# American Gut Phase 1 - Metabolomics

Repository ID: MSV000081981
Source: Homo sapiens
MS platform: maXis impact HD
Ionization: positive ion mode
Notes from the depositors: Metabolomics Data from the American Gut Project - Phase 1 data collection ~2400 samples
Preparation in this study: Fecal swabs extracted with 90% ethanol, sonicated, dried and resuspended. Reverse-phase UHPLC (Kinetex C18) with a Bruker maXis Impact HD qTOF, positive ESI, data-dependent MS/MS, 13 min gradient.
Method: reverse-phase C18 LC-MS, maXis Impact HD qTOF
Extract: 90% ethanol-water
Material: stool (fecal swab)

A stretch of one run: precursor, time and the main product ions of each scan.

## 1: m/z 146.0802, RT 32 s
strong (>30%): 86.0590
medium (5-30%): 128.0713 137.0061 142.9835 146.0824
weak (<5%): 87.0439 87.0639 95.0132 104.0677

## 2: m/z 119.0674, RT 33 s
strong (>30%): 91.0543

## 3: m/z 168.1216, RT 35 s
strong (>30%): 84.9577 89.0576 151.0979
medium (5-30%): 125.9858 133.0852 139.9482 143.9672 162.0068 168.1245
weak (<5%): 105.9532

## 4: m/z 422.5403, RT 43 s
strong (>30%): 89.0614 149.0130 187.9227 222.9874 271.9189 278.0764 286.9854 310.9571 331.0055 331.0817 331.1431 351.9567 354.8800 371.0065 376.0234 379.2112 384.7841 387.0204 393.9741 397.0230
medium (5-30%): 223.0764 353.9545

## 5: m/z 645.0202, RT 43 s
strong (>30%): 133.1098 451.1592 492.4814 602.6356 622.0165 645.0190
medium (5-30%): 186.0758 190.9835 229.0426 266.9280 305.9645 389.0623 394.3887 396.0066 397.4462 407.1038 408.2909 418.8608 522.8854 566.4088 579.6241 590.5523

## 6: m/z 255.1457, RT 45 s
strong (>30%): 195.1138 238.1193
medium (5-30%): 113.0664 153.0553 163.0621 167.1188 168.1215 169.9315 189.0517 203.0205 217.0509 231.9354 238.0732 239.1221 246.9153 249.9003

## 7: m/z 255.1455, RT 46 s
strong (>30%): 195.1136 238.1169
medium (5-30%): 123.0556 167.1181 194.1392 227.1069 239.1211
weak (<5%): 111.0452 129.0902 196.8535 202.9800 218.8855 251.0406

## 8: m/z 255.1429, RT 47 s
strong (>30%): 195.1127 238.1185
medium (5-30%): 125.0707 127.0350 136.0781 154.0747 163.0235 167.1154 175.0943 196.1118 210.1221 212.1323 230.1723 232.9261 239.1160 249.0988 255.1406
weak (<5%): 231.9337 250.9181

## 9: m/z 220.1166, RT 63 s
strong (>30%): 90.0536 220.1172
medium (5-30%): 91.0578 124.0742 142.0878 166.9825 184.0968 202.0644 203.1113
weak (<5%): 98.9747 116.0366 135.0438 136.1359 145.0170 159.0084 166.0916 168.9833 183.0869 202.1024

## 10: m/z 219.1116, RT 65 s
strong (>30%): 217.1047 219.1125
medium (5-30%): 90.0528 100.0745 101.0566 101.0796 103.0766 130.0477 148.0615 184.0873 184.9940 196.9435 202.1058

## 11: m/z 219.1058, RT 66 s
strong (>30%): 90.0540 112.9414 116.0349 133.1024 177.0108 194.9397 200.0883 217.1015 217.1341
medium (5-30%): 84.0461 100.0414 130.0487 149.0139 149.0432 166.9329 177.0804 178.9419 189.0424 190.9644

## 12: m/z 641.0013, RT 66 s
strong (>30%): 171.9515 269.8743 287.9472 312.9917 347.0055 401.4510 442.9674 472.9567 480.7980 492.8358 495.5364 583.0408 602.0223 641.0068
medium (5-30%): 336.9531 347.1956 539.0775 564.6887

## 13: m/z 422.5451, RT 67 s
strong (>30%): 149.0072 222.9607 227.2010 245.9360 247.9299 254.0701 267.9383 268.9088 290.9249 298.8541 348.1297 352.8933 366.8704 367.0954 377.0259 381.1713 386.0211 395.8828 415.9573 416.9472 420.0455 420.2770

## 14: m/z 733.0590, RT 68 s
strong (>30%): 377.0201 622.0251 644.0076
medium (5-30%): 131.0008 146.0101 246.9196 247.9348 316.9055 371.0468 376.4400 382.7480 397.9616 435.9824 439.9812 476.8266 518.9074 540.0114 546.7590 557.8715 583.0016 601.1982 641.9985

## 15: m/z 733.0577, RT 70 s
strong (>30%): 149.0138 377.0114 622.0372 644.0059
medium (5-30%): 246.9198 332.9953 354.8862 381.7049 386.0098 401.4588 422.5187 424.0296 448.2844 460.1616 477.9927 499.9786 539.9618 540.0035 604.0776 650.0033 682.9365 706.5363

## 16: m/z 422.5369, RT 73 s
strong (>30%): 134.9934 167.0229 189.0024 288.9244 291.9493 334.9138 377.0175 397.0335 420.0627
medium (5-30%): 131.0027 203.0198 211.0967 250.9320 266.1582 290.0435 301.9502 335.8528 375.0771 377.4488 386.0243 386.0546 398.2347

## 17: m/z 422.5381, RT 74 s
strong (>30%): 82.9434 95.0503 116.0671 116.9259 122.9886 130.9991 149.0162 210.9178 223.0538 259.0253 270.9607 275.9864 287.9465 288.8973 313.2036 321.0212 358.7972 359.0156 373.9921 377.0129 395.8426 402.1812

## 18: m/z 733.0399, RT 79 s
strong (>30%): 622.0325 644.0058
medium (5-30%): 112.9928 115.0331 131.0001 255.9270 288.9183 375.9572 376.9641 379.0066 406.8308 423.0516 455.9767 475.9934 522.0097 534.9127 541.9749 570.9160 602.0428 640.9958 644.0502 698.0164

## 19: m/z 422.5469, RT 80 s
strong (>30%): 131.0002 149.0142 151.0203 200.9677 283.1242 290.9714 331.2145 334.9265 355.1969 397.0135 403.1154
medium (5-30%): 163.1487 214.0137 246.9247 269.9372 287.8153 311.9466 333.1534 376.2315 377.0125 414.9667

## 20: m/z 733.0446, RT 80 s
strong (>30%): 622.0312 644.0072
medium (5-30%): 116.9831 149.0096 161.9205 241.8822 349.9572 374.7986 376.7281 377.0204 385.4752 386.0188 415.8310 453.4576 479.9709 538.9904 580.4985 623.0319 624.8733 641.5132 645.0469 713.9664

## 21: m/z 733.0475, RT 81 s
strong (>30%): 377.0154 622.0329 644.0084
medium (5-30%): 131.0005 149.0139 212.9069 229.9279 237.9462 251.9469 288.9833 335.0626 386.0210 404.0276 419.0235 422.4366 494.0170 497.9935 529.7620 540.0051 599.1182 623.0287 651.5318

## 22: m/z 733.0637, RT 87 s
strong (>30%): 161.0020 377.0150 386.0195 477.9883 622.0236 623.0206 643.9972
medium (5-30%): 115.0390 131.0031 149.0971 342.7152 376.7311 397.0335 423.0366 539.9958 550.8065 561.9874 564.9199 621.9616 638.4429 638.7753 713.9547

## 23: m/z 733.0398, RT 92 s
strong (>30%): 131.0006 149.0099 622.0305 644.0184
medium (5-30%): 167.0235 227.9982 294.9450 301.8737 309.9670 328.9549 353.9420 376.7816 377.0264 378.0134 386.0241 398.9707 411.9796 412.9753 479.9921 540.0061 602.9478 652.2471

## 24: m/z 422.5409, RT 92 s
strong (>30%): 112.9862 119.0087 123.9854 149.0112 167.0239 195.9881 243.9359 245.9410 246.9267 255.2090 258.0392 292.9393 332.9918 338.8011 352.9367 375.2352 376.6881 377.4581 397.0215 397.0902 401.8077 415.7116

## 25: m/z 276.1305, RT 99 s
strong (>30%): 259.1199 276.1310
medium (5-30%): 136.0735 149.0255 166.0411 179.0121 182.9583 213.9261 217.0519 241.1165 246.9725 252.9469 259.0245

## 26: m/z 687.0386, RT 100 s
strong (>30%): 131.0001 289.9422 314.9538 331.9516 377.0104 540.0093 562.8851 579.7642 613.4216 622.0189
medium (5-30%): 135.0293 217.0818 234.9052 269.9368 354.9124 406.2046 504.9795 539.9382 569.1606 644.0187 657.9758 684.0942

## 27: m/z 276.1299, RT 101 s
strong (>30%): 259.1143
medium (5-30%): 89.0579 102.0925 156.9890 171.1387 177.0086 183.9098 189.0396 201.1149 216.9731 231.9067 236.8953 239.9540 249.0477 254.0164 260.1214 266.9183 274.0932 276.1327

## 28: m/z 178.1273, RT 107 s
strong (>30%): 112.0193 119.0488 155.9792 167.0240
medium (5-30%): 114.9712 128.9477 131.0006 149.0062 150.0177 158.9693

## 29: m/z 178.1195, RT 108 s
strong (>30%): 178.1220
medium (5-30%): 119.0519 149.0117 155.9822 167.0236
weak (<5%): 86.9661 107.9505 112.9880 118.9820 120.0064 132.0027 133.0841 138.9629 150.0176

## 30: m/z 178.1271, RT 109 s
strong (>30%): 119.0463 149.0125 167.0167
medium (5-30%): 84.9585 121.0308 130.9986 131.9467 132.0058 135.8947 175.9846

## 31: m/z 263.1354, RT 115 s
strong (>30%): 261.1318 263.1375
medium (5-30%): 140.0434 202.1047
weak (<5%): 175.9898 198.1107 237.9426 259.9562

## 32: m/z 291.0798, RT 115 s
strong (>30%): 289.0917 291.0800
medium (5-30%): 89.0563 134.0178 151.0752 159.0319 176.0018 179.0041 179.0850 220.0190 232.0799 259.1405 261.0929 265.1057 272.0788 272.9646
weak (<5%): 177.0412 231.0773 233.0702 262.9934 274.0898 288.8271

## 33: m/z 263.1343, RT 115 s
strong (>30%): 261.1310 263.1372
weak (<5%): 175.0837

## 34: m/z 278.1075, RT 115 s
strong (>30%): 276.1139
medium (5-30%): 150.0221 160.9070 164.9261 164.9853 184.9541 185.9245 194.9465 206.9937 215.8764 218.0992 251.0798 252.9751 259.1167 260.1174 264.8241 275.1014 278.1072

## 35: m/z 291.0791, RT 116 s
strong (>30%): 289.0937 291.0822
medium (5-30%): 130.0505 133.0130 134.9742 144.0802 151.0923 178.9992 184.0347 202.9970 220.0205 222.0641 227.0247 231.0783 245.9786 249.0461 263.0878 265.0952 273.0983 277.8614
weak (<5%): 213.0661

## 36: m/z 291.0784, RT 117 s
strong (>30%): 289.0884 291.0797
medium (5-30%): 132.9550 133.0132 145.0160 151.0275 153.8813 159.9809 160.0579 177.0419 179.0009 205.0117 207.0576 208.0568 218.0912 219.0386 220.0463 225.0796 250.0856 262.0323 265.0936 280.1064

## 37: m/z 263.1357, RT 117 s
strong (>30%): 261.1310
medium (5-30%): 263.1357
weak (<5%): 183.2336

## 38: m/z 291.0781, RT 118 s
strong (>30%): 289.0888 291.0776
medium (5-30%): 134.0206 142.0169 156.0793 203.0580 221.0697 237.0442 247.0887 249.0412 262.8413 286.8952
weak (<5%): 159.0343 175.0187 177.0444 179.0002 183.9841 262.1141 266.9123 268.8578 273.0775 275.1377

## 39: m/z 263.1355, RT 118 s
strong (>30%): 261.1311
medium (5-30%): 263.1359

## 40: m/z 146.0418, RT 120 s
strong (>30%): 113.0371 126.0477 146.0438
medium (5-30%): 86.0612 89.0578 90.9430 100.1110 115.0217 118.0711 119.9807 122.0409 130.0031 132.0488 133.0284 141.0500 142.0399

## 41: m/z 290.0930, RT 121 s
strong (>30%): 145.0155 147.0491 180.9878 181.0173 190.1229 231.0865 233.0732 242.1823 260.1993 265.0913 268.1992 273.1294 288.1339 290.0911
medium (5-30%): 84.0815 148.9906 168.8238

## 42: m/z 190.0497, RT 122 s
strong (>30%): 162.0559 190.0472
medium (5-30%): 131.0016 140.9879 144.0467 146.0569 147.0773 167.9779 172.0396 179.0428

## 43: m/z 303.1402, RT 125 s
strong (>30%): 303.1433
medium (5-30%): 81.0716 113.0584 115.0762 263.9719 267.1123 269.8734
weak (<5%): 86.0985 231.0868 279.0699

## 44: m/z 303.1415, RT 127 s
strong (>30%): 303.1442
medium (5-30%): 121.0816 137.1289 166.9754 172.9500 217.1062 250.9711 273.0871 280.0393 282.9367 284.1790 301.1895
weak (<5%): 231.0874 301.1745

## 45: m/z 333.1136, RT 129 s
strong (>30%): 333.1127
medium (5-30%): 97.0618 149.0111 164.9899 211.0933 219.0958 223.0763 231.0842 231.1251 232.0817 239.1449 269.0804 269.1418 281.1629 287.0015 297.1165 299.9447 302.1364 314.1834 315.1156 317.1149 331.1610

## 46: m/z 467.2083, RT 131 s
strong (>30%): 465.1397 467.2082
medium (5-30%): 105.0677 151.0338 161.9637 168.9529 195.0457 199.0099 229.9229 239.0884 245.9384 276.9774 295.0941 305.1541 307.8214 309.0547 318.2458 340.8819 429.5231 449.0991 465.0807 465.2265

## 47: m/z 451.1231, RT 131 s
strong (>30%): 451.1232
medium (5-30%): 97.0562 113.0604 120.8990 125.9112 131.0116 142.9393 163.1031 168.0424 197.0792 221.0760 293.8361 331.0435 331.1743 409.9339 430.4056 448.1791 449.1087 449.1867
weak (<5%): 293.1035 303.1441 433.1810

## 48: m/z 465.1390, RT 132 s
strong (>30%): 465.1381
medium (5-30%): 253.0181 391.9764 463.2322
weak (<5%): 151.0253 177.0502 193.0412 243.1007 251.0749 283.0812 303.1423 313.0535 325.6805 327.1994 353.1804 377.0265 388.0339 394.1183 395.0167 400.0414 421.0823 434.9903

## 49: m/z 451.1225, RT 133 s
strong (>30%): 451.1203
medium (5-30%): 122.0258 125.0022 181.0195 182.0791 191.0315 202.8728 208.1062 237.1007 273.0941 331.0316 331.1703 332.1632 356.1477 383.0635 392.8742 404.1001 434.2151 440.2056 448.2092 448.9251 449.3109

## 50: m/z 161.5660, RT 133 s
strong (>30%): 126.0429 139.0513 148.0568
medium (5-30%): 77.0632 91.0211 100.9912 113.0366 116.9755 119.0018 125.9874 134.9965 135.0452 137.0144 140.0536 145.0176 147.0424 149.0081
weak (<5%): 86.0165

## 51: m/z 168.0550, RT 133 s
strong (>30%): 168.0538
medium (5-30%): 84.9590 126.9492 126.9670 137.0977 147.0416 149.0202 151.0985 155.0452 156.0472
weak (<5%): 112.0186 126.0438 139.0506 143.9961 145.0162

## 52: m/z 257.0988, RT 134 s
strong (>30%): 257.0998
medium (5-30%): 137.0146 148.0561 166.9643 179.1479 189.1007 191.0470 194.9921 223.0444

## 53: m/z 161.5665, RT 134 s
strong (>30%): 126.0437 139.0525 148.0568
medium (5-30%): 79.0523 100.9909 113.0377 114.9570 118.9973 120.0029 122.0394 128.0438 137.0142 138.9791 139.0331 139.0998 145.0170 146.0221 147.0596 149.9779 154.9693 155.0173

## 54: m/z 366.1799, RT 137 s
strong (>30%): 347.1672 366.1848
medium (5-30%): 163.0273 251.0795 364.1615
weak (<5%): 143.1399 145.1087 163.0815 164.0709 185.1105 187.0290 192.0972 199.1655 204.1066 207.0564 224.0953 224.8695 272.0743 274.0972 309.0976 321.1115 348.1671

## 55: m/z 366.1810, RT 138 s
strong (>30%): 347.1665 366.1810
medium (5-30%): 105.0018 173.1308 214.9192 339.2269 348.1681
weak (<5%): 81.0692 119.0480 174.0966 217.1276 221.0941 241.1307 289.0750 319.0101 321.1169 325.1603 328.0580 332.9459 350.8004 356.2107 359.2386

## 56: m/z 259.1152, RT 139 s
strong (>30%): 259.1133
medium (5-30%): 112.9906 167.9296 181.1192 184.9882 196.1337 249.9386
weak (<5%): 236.9497

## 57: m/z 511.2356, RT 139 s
strong (>30%): 509.1609 511.2405
medium (5-30%): 123.0787 203.0682 293.9326 349.1808 361.1893 362.8444 400.3572
weak (<5%): 126.0904 161.0161 183.0713 202.9913 236.0332 238.9889 251.0786 287.1213 313.0133 364.4206 415.7579 421.2158 492.4909

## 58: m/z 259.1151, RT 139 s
strong (>30%): 259.1155
weak (<5%): 99.0368 184.9887 186.9879 202.9981 219.1105 228.9846 237.0321 238.0963 242.1278 243.1623 257.2445

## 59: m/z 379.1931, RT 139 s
strong (>30%): 379.1956
medium (5-30%): 130.9973 165.9872 182.0804 249.0126 334.3225 361.1515 377.1442 377.1942
weak (<5%): 115.0367 149.0227 163.0764 195.0654 212.9803 253.1497 254.1091 280.9291 290.8712 298.0326 313.0373 361.0780 362.1349

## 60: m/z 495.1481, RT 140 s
strong (>30%): 495.1503
medium (5-30%): 101.0615 130.9787 177.1089 219.1051 231.0538 237.0728 298.1644 317.1661 331.1782 335.1223 348.1734 375.1959 376.1253 395.1786 413.1055 445.0171 476.2175 477.1388 479.2108 493.1801
weak (<5%): 87.0418

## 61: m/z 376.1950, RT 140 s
strong (>30%): 376.1920
medium (5-30%): 75.0411 87.0432 122.0437 125.0938 131.0027 150.9712 167.0248 167.9786 190.8982 198.0202 250.9767 259.1138 265.9132 311.0507 319.1483 331.2130 339.2067 339.2453 353.2027 355.6644 357.1955

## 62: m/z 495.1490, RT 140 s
strong (>30%): 495.1459
medium (5-30%): 375.1970 493.1392
weak (<5%): 134.9433 154.0951 155.0175 161.0654 169.0592 266.1562 276.1448 315.9983 327.1987 348.1681 351.0564 372.7448 418.2187 421.1516 428.2010 450.5019 451.1214 478.0583 489.3415

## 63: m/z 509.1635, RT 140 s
strong (>30%): 509.1632
medium (5-30%): 133.0852 175.0395 186.0830 239.1491 259.0870 283.1183 313.1688 327.2185 328.9812 385.0741 429.1664 483.5288 507.1631
weak (<5%): 234.0757 283.1741 313.9401 328.1915 373.1011 427.1417 431.1711 482.1720
